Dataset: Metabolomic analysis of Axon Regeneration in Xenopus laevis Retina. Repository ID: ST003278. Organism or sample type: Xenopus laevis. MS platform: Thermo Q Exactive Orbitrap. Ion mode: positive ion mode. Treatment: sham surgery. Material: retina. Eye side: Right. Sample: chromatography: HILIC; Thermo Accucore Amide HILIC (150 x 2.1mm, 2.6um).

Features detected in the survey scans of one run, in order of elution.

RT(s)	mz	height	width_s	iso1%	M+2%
187	195.149	2.1e5	4	-	-
187	285.289	2.0e5	4	-	-
187	271.274	2.0e5	4	17	-
187	286.309	1.9e5	4	-	-
187	124.087	1.9e5	4	-	-
187	288.289	1.8e5	4	17	-
187	312.361	1.7e5	4	26	-
187	299.305	1.7e5	4	17	-
187	132.102	1.7e5	4	-	-
187	270.278	1.6e5	4	16	21
187	200.054	1.6e5	4	-	-
187	340.393	1.6e5	4	-	-
187	312.289	1.5e5	4	19	-
187	236.150	1.5e5	3	-	-
187	349.182	1.5e5	4	-	-
187	324.150	1.5e5	4	-	-
188	105.042	8.9e5	4	-	-
188	102.092	7.8e5	3	-	-
188	83.061	7.7e5	3	-	-
188	352.181	2.5e5	4	23	-
188	88.112	2.5e5	4	-	-
188	79.990	2.0e5	4	-	-
194	83.061	7.5e5	3	-	-
194	102.092	7.5e5	3	-	-
198	282.315	1.5e6	4	20	22
198	79.990	1.5e6	4	-	-
198	318.291	1.5e6	5	19	30
198	167.154	1.3e6	4	9	5
198	88.112	1.3e6	4	-	-
198	279.093	1.2e6	5	16	-
198	182.103	1.2e6	6	10	7
198	272.185	1.1e6	5	16	-
198	348.209	1.1e6	4	21	-
198	346.309	9.9e5	4	22	-
198	130.159	9.5e5	5	9	-
198	141.138	9.0e5	4	7	-
198	263.088	8.8e5	4	23	-
198	878.567	8.6e5	4	63	-
198	368.424	8.4e5	4	22	-
198	353.144	7.9e5	4	23	-
198	228.268	7.7e5	5	17	-
198	314.304	7.7e5	4	23	-
198	834.599	7.3e5	6	53	13
198	154.072	7.0e5	4	-	-
198	95.061	6.7e5	4	-	-
198	125.107	6.5e5	5	10	-
198	337.240	6.3e5	5	-	-
198	326.377	6.2e5	4	25	-
198	318.278	6.0e5	4	24	-
198	284.323	6.0e5	4	14	-
198	228.232	5.9e5	4	17	-
198	118.086	5.9e5	4	-	-
198	166.072	5.8e5	5	-	-
198	313.320	5.8e5	4	23	-
198	217.104	5.6e5	4	-	-
198	273.166	5.4e5	4	12	-
198	804.552	5.2e5	6	55	-
198	388.253	5.1e5	4	12	-
198	178.072	5.0e5	4	-	-
198	195.149	5.0e5	6	12	-
198	348.325	4.8e5	5	25	-
198	299.305	4.8e5	6	22	-
198	81.045	4.8e5	4	-	-
198	139.123	4.6e5	6	-	-
198	271.274	4.5e5	7	20	-
198	414.335	4.5e5	4	30	-
198	186.148	4.3e5	4	-	-
198	300.201	4.3e5	4	11	-
198	316.211	4.2e5	5	12	-
198	620.435	4.2e5	4	33	-
198	123.079	4.2e5	4	-	-
198	312.289	4.1e5	5	19	-
198	277.113	4.0e5	4	21	-
198	576.409	4.0e5	6	38	-
198	214.181	3.9e5	6	-	-
198	305.156	3.9e5	4	13	-
198	342.336	3.9e5	4	27	-
198	270.278	3.8e5	5	22	23
198	87.092	3.8e5	4	-	-
198	344.227	3.7e5	7	27	68
198	432.279	3.6e5	5	-	-
198	312.362	3.6e5	5	13	-
198	69.045	3.6e5	4	-	-
198	272.258	3.6e5	4	8	-
198	242.284	3.6e5	4	20	-
198	532.383	3.5e5	4	26	-
198	261.130	3.5e5	5	-	-
198	102.128	3.4e5	4	-	-
198	296.294	3.4e5	5	24	-
198	832.583	3.3e5	6	56	-
198	664.461	3.3e5	4	26	-
198	188.164	3.3e5	4	-	-
198	203.175	3.3e5	4	-	-
198	258.278	3.2e5	5	21	-
198	780.552	3.2e5	6	40	-
198	340.393	2.9e5	4	25	-
198	118.123	2.8e5	4	-	-
198	111.092	2.8e5	4	-	-
198	368.351	2.8e5	5	-	-
198	153.138	2.8e5	4	-	-
198	270.315	2.8e5	4	-	-
198	182.190	2.8e5	7	-	-
198	155.144	2.8e5	4	-	-
198	610.370	2.7e5	4	25	23
198	205.079	2.7e5	5	-	-
198	132.102	2.7e5	5	-	-
198	209.164	2.7e5	4	-	-
198	374.341	2.5e5	4	19	-
198	196.206	2.5e5	4	-	-
198	230.247	2.5e5	5	8	-
198	708.487	2.5e5	4	34	-
198	488.357	2.4e5	4	20	-
198	352.181	2.4e5	6	20	-
198	366.291	2.4e5	4	26	34
198	127.123	2.4e5	5	-	-
198	316.320	2.4e5	4	-	-
198	144.982	2.4e5	4	-	-
198	324.150	2.4e5	5	29	-
198	243.149	2.4e5	4	-	-
198	338.260	2.3e5	4	27	20
198	597.338	2.3e5	4	28	-
198	553.312	2.2e5	5	-	-
198	365.156	2.2e5	4	-	-
198	349.182	2.2e5	5	-	-
198	102.055	2.1e5	5	-	-
198	288.289	2.1e5	4	-	-
198	520.331	2.1e5	7	33	-
198	91.054	2.1e5	5	-	-
198	236.150	2.1e5	4	-	-
198	97.076	2.1e5	4	-	-
198	84.064	2.1e5	4	-	-
198	119.118	2.1e5	4	-	-
198	854.568	2.0e5	4	35	-
198	286.310	2.0e5	6	27	-
198	330.315	2.0e5	4	-	-
198	103.095	2.0e5	4	-	-
198	369.383	2.0e5	5	11	-
198	116.107	2.0e5	4	-	-
198	566.344	1.9e5	4	23	30
198	635.365	1.9e5	4	36	24
198	159.027	1.9e5	5	-	-
198	106.065	1.9e5	5	-	-
198	599.388	1.9e5	7	34	-
198	155.118	1.8e5	7	-	-
198	272.294	1.7e5	4	-	-
198	782.568	1.7e5	6	36	-
198	641.364	1.7e5	6	-	-
198	402.357	1.7e5	4	-	-
198	194.154	1.7e5	6	-	-
198	321.130	1.7e5	6	-	-
198	313.198	1.7e5	5	-	-
198	393.208	1.7e5	4	-	-
198	453.208	1.7e5	5	-	-
198	228.101	1.7e5	7	-	-
198	685.391	1.7e5	4	32	-
198	654.396	1.7e5	4	45	27
198	160.133	1.7e5	4	-	-
198	852.551	1.6e5	4	50	-
198	340.320	1.6e5	4	-	-
198	175.001	1.6e5	4	-	-
198	101.108	1.6e5	4	-	-
198	537.338	1.6e5	4	-	-
198	155.154	1.6e5	4	-	-
198	184.171	1.6e5	4	-	-
198	371.091	1.6e5	4	-	-
198	71.082	1.6e5	4	-	-
198	212.149	1.6e5	5	-	-
198	124.087	1.5e5	6	-	-
198	437.235	1.5e5	4	-	-
198	631.299	1.5e5	5	-	-
198	136.048	1.5e5	6	-	-
198	121.974	1.5e5	5	-	-
198	493.312	1.5e5	4	-	-
198	302.284	1.5e5	4	-	-
201	200.165	2.9e5	7	-	-
201	758.568	1.8e5	7	-	-
206	137.045	1.2e6	3	5	-
206	300.325	1.1e6	4	20	-
206	100.112	8.8e5	4	7	-
206	83.061	8.7e5	4	-	-
206	248.221	7.7e5	4	12	-
206	146.117	7.1e5	4	-	-
206	105.042	7.0e5	4	-	-
206	360.361	6.0e5	4	24	3
206	102.091	5.6e5	4	5	-
206	113.107	5.3e5	4	5	-
206	732.552	5.3e5	4	46	-
206	114.066	5.0e5	3	6	-
206	279.092	4.8e5	4	23	-
206	182.103	4.8e5	4	-	-
206	233.200	4.7e5	4	16	-
206	282.315	4.4e5	4	17	16
206	760.583	4.4e5	4	45	-
206	200.165	4.3e5	4	7	-
206	318.291	4.2e5	4	22	33
206	167.154	4.1e5	4	-	-
206	141.138	4.1e5	4	10	-
206	126.128	4.0e5	4	-	-
206	257.302	3.8e5	4	6	-
206	348.209	3.6e5	4	16	-
206	272.185	3.4e5	4	16	-
206	314.304	3.2e5	4	17	-
206	195.149	3.0e5	4	12	-
206	130.159	2.9e5	4	-	-
206	346.309	2.8e5	4	25	-
206	878.566	2.8e5	4	48	-
206	263.088	2.7e5	4	16	-
206	228.268	2.5e5	4	14	-
206	285.289	2.5e5	4	17	-
206	804.551	2.4e5	4	53	-
206	214.181	2.4e5	4	8	-
206	125.107	2.4e5	4	-	-
206	353.144	2.3e5	4	36	-
206	271.273	2.3e5	4	20	-
206	299.305	2.3e5	4	17	-
206	368.424	2.2e5	4	26	-
206	186.148	2.1e5	4	15	-
206	414.335	2.1e5	4	21	-
206	313.320	2.1e5	4	24	-
206	178.072	2.0e5	4	-	-
206	139.123	2.0e5	4	-	-
206	217.104	1.9e5	4	-	-
206	79.990	1.8e5	3	-	-
206	326.377	1.8e5	4	22	-
206	337.239	1.8e5	4	-	-
206	318.278	1.7e5	4	19	-
206	118.086	1.7e5	4	-	-
206	388.253	1.7e5	4	17	-
206	166.072	1.7e5	4	-	-
206	576.409	1.7e5	4	35	-
206	270.278	1.5e5	4	-	-
206	344.227	1.5e5	4	-	-
206	348.325	1.5e5	4	30	-
211	256.299	1.4e6	4	16	2
211	298.310	1.2e6	4	20	2
211	126.128	1.2e6	4	9	-
211	137.046	1.1e6	4	5	-
211	248.221	8.9e5	4	13	-
211	300.325	6.8e5	4	19	-
211	146.117	6.6e5	4	7	-
211	200.166	4.9e5	4	6	-
211	113.107	4.1e5	4	6	-
211	360.361	4.0e5	4	26	-
211	282.315	3.5e5	4	19	-
211	279.093	3.4e5	4	20	-
211	167.154	3.3e5	4	9	-
211	114.066	3.2e5	4	-	-
211	141.138	3.1e5	4	-	-
211	195.149	3.0e5	4	11	-
211	233.201	2.9e5	4	15	-
211	210.148	2.9e5	4	12	19
211	125.107	2.2e5	4	-	-
211	217.104	2.1e5	3	-	-
211	263.088	2.1e5	4	15	-
211	314.304	2.0e5	4	24	-
211	139.123	1.8e5	4	-	-
211	214.181	1.8e5	4	-	-
211	271.274	1.8e5	4	18	-
211	130.159	1.8e5	4	-	-
211	272.185	1.7e5	4	-	-
211	414.336	1.7e5	4	36	-
211	348.209	1.7e5	4	19	-
211	273.166	1.7e5	3	-	-
211	285.289	1.6e5	4	-	-
211	219.149	1.6e5	4	11	-
211	118.086	1.6e5	4	-	-
211	136.112	1.5e5	4	8	-
211	313.320	1.5e5	4	-	-
211	186.148	1.5e5	4	13	-
211	178.133	1.5e5	4	12	17
211	368.424	1.5e5	4	29	-
211	299.305	1.5e5	4	-	-
211	342.336	1.5e5	3	20	-
215	86.097	9.0e5	4	14	-
215	100.112	5.8e5	4	10	-
215	102.092	2.5e5	4	14	-
216	126.128	1.3e6	4	-	-
217	74.097	1.4e6	6	4	-
217	83.061	5.6e5	5	-	-
222	332.330	1.2e6	3	25	3
222	301.284	1.0e6	3	-	-
222	304.299	9.8e5	3	21	-
222	298.310	7.9e5	3	20	2
222	256.299	7.6e5	3	19	-
222	329.315	7.5e5	7	21	2
222	526.291	5.8e5	7	-	-
222	137.046	5.4e5	3	5	-
222	146.117	5.1e5	3	8	-
222	300.325	4.3e5	3	20	-
222	219.149	3.7e5	3	12	-
222	210.148	3.7e5	4	12	-
222	113.107	2.8e5	3	9	-
222	282.315	2.6e5	3	18	20
222	360.361	2.5e5	3	25	-
222	167.154	2.3e5	3	12	-
222	195.149	1.9e5	4	16	-
222	279.093	1.7e5	4	-	-
222	233.201	1.6e5	3	15	-
222	125.107	1.5e5	4	-	-
223	74.097	1.4e6	9	-	-
226	301.284	1.5e6	4	17	-
226	102.128	1.3e6	4	7	-
226	522.354	1.0e6	4	25	4
226	100.112	1.0e6	4	6	-
226	83.061	8.1e5	6	5	-
226	105.042	6.7e5	7	-	-
226	102.092	5.5e5	7	7	-
226	414.335	4.6e5	4	28	-
226	496.338	4.4e5	4	24	4
226	494.322	4.1e5	4	26	4
226	544.338	3.5e5	4	32	6
226	542.322	3.1e5	4	29	-
226	105.110	2.7e5	7	-	-
226	527.295	1.9e5	8	-	-
226	111.092	1.8e5	4	-	-
231	102.128	3.9e5	5	-	-
235	102.128	4.1e5	5	-	-
238	102.128	1.4e6	4	-	-
238	126.128	4.8e5	5	-	-
238	83.061	2.6e5	3	-	-
239	105.042	2.3e5	5	6	-
243	74.097	1.1e6	7	-	-
243	86.097	1.0e6	4	-	-
243	83.061	4.3e5	5	4	-
243	522.354	3.2e5	10	28	4
243	496.338	2.0e5	9	24	3
243	494.322	1.9e5	9	27	4
244	152.056	5.1e5	5	5	-
248	113.107	9.5e5	4	11	-
248	152.056	6.1e5	6	6	-
250	83.061	1.2e6	4	5	-
250	414.335	1.1e6	5	31	4
250	102.091	1.1e6	4	6	-
250	105.042	1.1e6	4	3	-
250	126.128	1.0e6	6	8	-
250	118.123	9.6e5	6	6	-
250	332.330	7.4e5	5	23	3
250	304.299	5.7e5	5	24	2
250	301.284	5.1e5	6	17	-
250	105.110	4.8e5	4	4	-
250	256.299	4.7e5	5	17	-
250	100.112	4.5e5	4	7	-
250	298.309	4.5e5	5	21	-
250	146.117	3.3e5	6	8	-
250	111.092	3.2e5	4	8	-
250	246.206	3.1e5	5	12	-
250	626.391	3.0e5	6	34	5
250	103.131	2.9e5	4	-	-
250	158.154	2.6e5	6	11	-
250	342.335	2.5e5	5	25	-
250	368.351	2.4e5	5	29	-
250	95.061	2.4e5	4	7	-
250	329.315	2.1e5	6	17	-
250	570.281	2.0e5	5	27	-
250	300.325	1.9e5	6	22	-
250	282.315	1.9e5	5	19	21
250	340.320	1.8e5	5	20	-
250	88.112	1.8e5	4	-	-
250	79.990	1.7e5	4	-	-
250	360.361	1.7e5	5	27	-
250	87.100	1.6e5	4	-	-
251	102.128	1.2e6	10	1	-
252	104.107	1.4e6	12	-	-
254	210.133	3.6e5	6	-	-
255	202.180	1.4e6	5	-	-
255	153.090	5.1e5	4	4	31
260	74.097	4.7e5	4	-	-
260	83.061	1.6e5	6	5	-
262	104.107	9.3e5	5	6	-
265	284.330	1.1e6	9	-	-
265	135.091	2.2e5	9	9	-
265	118.123	1.9e5	6	-	-
266	210.133	7.9e5	3	0	1
266	414.335	1.5e5	9	-	-
270	74.097	3.0e5	9	-	-
272	86.097	5.3e5	4	5	-
272	74.097	4.2e5	4	-	-
272	105.042	2.2e5	8	-	-
272	102.091	1.9e5	7	-	-
272	83.061	1.5e5	8	4	-
273	104.107	6.1e5	8	1	-
274	104.107	1.4e6	4	0	-
276	74.097	3.5e5	4	-	-
276	86.097	3.2e5	3	-	-
280	105.110	1.7e5	8	-	-
298	284.330	6.9e5	4	20	2
306	104.107	7.5e5	4	-	-
311	104.107	1.7e5	6	-	-
313	104.107	5.1e5	4	-	-
316	79.990	1.6e5	4	2	9
323	105.042	4.3e5	6	4	-
327	104.107	2.6e5	3	-	-
338	105.042	3.5e5	5	4	-
362	105.042	2.9e5	7	4	-
364	104.107	3.4e5	6	-	-
365	104.107	6.2e5	6	-	-
365	105.042	3.4e5	4	-	-
367	104.107	7.2e5	7	12	-
369	105.042	5.4e5	10	4	-
370	284.330	1.8e5	8	19	-
